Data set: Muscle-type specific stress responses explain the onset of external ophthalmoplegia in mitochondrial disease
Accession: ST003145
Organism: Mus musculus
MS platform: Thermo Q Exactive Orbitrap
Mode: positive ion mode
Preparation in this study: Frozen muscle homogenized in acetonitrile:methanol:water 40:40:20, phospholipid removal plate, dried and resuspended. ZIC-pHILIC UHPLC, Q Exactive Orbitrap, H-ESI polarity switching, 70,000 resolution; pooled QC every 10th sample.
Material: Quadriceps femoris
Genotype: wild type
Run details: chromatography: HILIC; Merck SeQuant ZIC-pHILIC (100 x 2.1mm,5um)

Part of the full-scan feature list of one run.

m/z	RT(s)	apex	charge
74.096	875	8.5e6	-
74.096	882	9.1e6	-
74.097	893	7.0e6	-
74.096	898	8.9e6	-
246.181	900	5.0e7	1
147.113	905	3.7e7	1
130.086	905	1.3e7	1
191.103	905	3.9e6	1
74.096	906	8.8e6	-
194.085	908	3.3e6	-
74.096	911	1.0e7	-
112.087	911	8.5e6	1
114.066	911	3.7e6	-
118.086	911	3.5e6	-
74.096	916	8.7e6	-
74.096	924	7.4e6	-
74.097	928	6.0e6	-
74.096	934	1.1e7	-
112.087	941	3.6e6	-
175.119	943	7.7e7	1
74.096	948	7.7e6	-
74.096	962	9.7e6	-
74.096	969	1.1e7	-
114.066	969	3.4e6	-
118.086	969	3.2e6	-
74.096	975	1.0e7	-
114.066	979	3.9e6	-
74.096	985	8.7e6	-
74.097	992	5.6e6	-
74.096	995	1.0e7	-
74.096	1012	8.8e6	-
74.097	1024	5.8e6	-
74.096	1028	9.6e6	-
74.096	1052	1.0e7	-
74.097	1055	8.1e6	-
74.096	1061	1.0e7	-
74.096	1068	1.0e7	-
74.096	1071	6.9e6	-
74.097	1076	8.8e6	1
74.096	1081	1.0e7	1
114.066	1081	3.1e6	-
74.097	1106	7.5e6	-
114.066	1106	3.4e6	-
74.096	1114	7.0e6	-
74.096	1138	1.1e7	-
114.066	1138	3.2e6	-
74.096	1157	9.8e6	-
114.066	1162	3.4e6	-
74.096	1168	9.1e6	-
74.096	1173	1.1e7	-
114.066	1174	4.0e6	-
118.086	1174	3.1e6	-
74.096	1185	1.1e7	-
114.066	1185	3.4e6	-
114.066	1194	4.3e6	-
74.097	1198	8.1e6	-
74.096	1202	9.0e6	-
114.066	1205	3.1e6	-
59.061	1215	6.5e6	-
74.096	1216	1.0e7	-
59.061	1218	7.1e6	-
59.061	1219	7.1e6	-
59.061	1221	8.0e6	-
59.061	1225	1.1e7	-
74.097	1228	1.3e7	1
59.061	1229	1.2e7	1
74.096	1233	1.0e7	-
59.061	1243	8.5e6	-
74.097	1248	4.0e6	-
114.066	1254	3.3e6	-
74.096	1260	4.2e6	-
114.066	1260	3.3e6	-
59.061	1267	3.9e6	-
59.061	1270	4.3e6	-
114.066	1276	3.5e6	-
83.060	1279	3.7e6	-
83.060	1287	3.1e6	-
74.096	1295	3.5e6	-
83.060	1296	3.6e6	-
83.060	1301	4.7e6	-
114.066	1306	3.7e6	-
74.096	1306	3.4e6	-
74.096	1311	3.1e6	-
83.060	1312	4.0e6	-
83.060	1320	3.7e6	-
83.060	1323	4.6e6	-
74.096	1324	3.0e6	-
83.060	1334	4.2e6	-
83.060	1345	3.8e6	-
83.060	1360	4.0e6	-
83.060	1368	4.2e6	-
83.060	1380	3.9e6	-
83.060	1411	4.3e6	-
83.060	1427	3.1e6	-
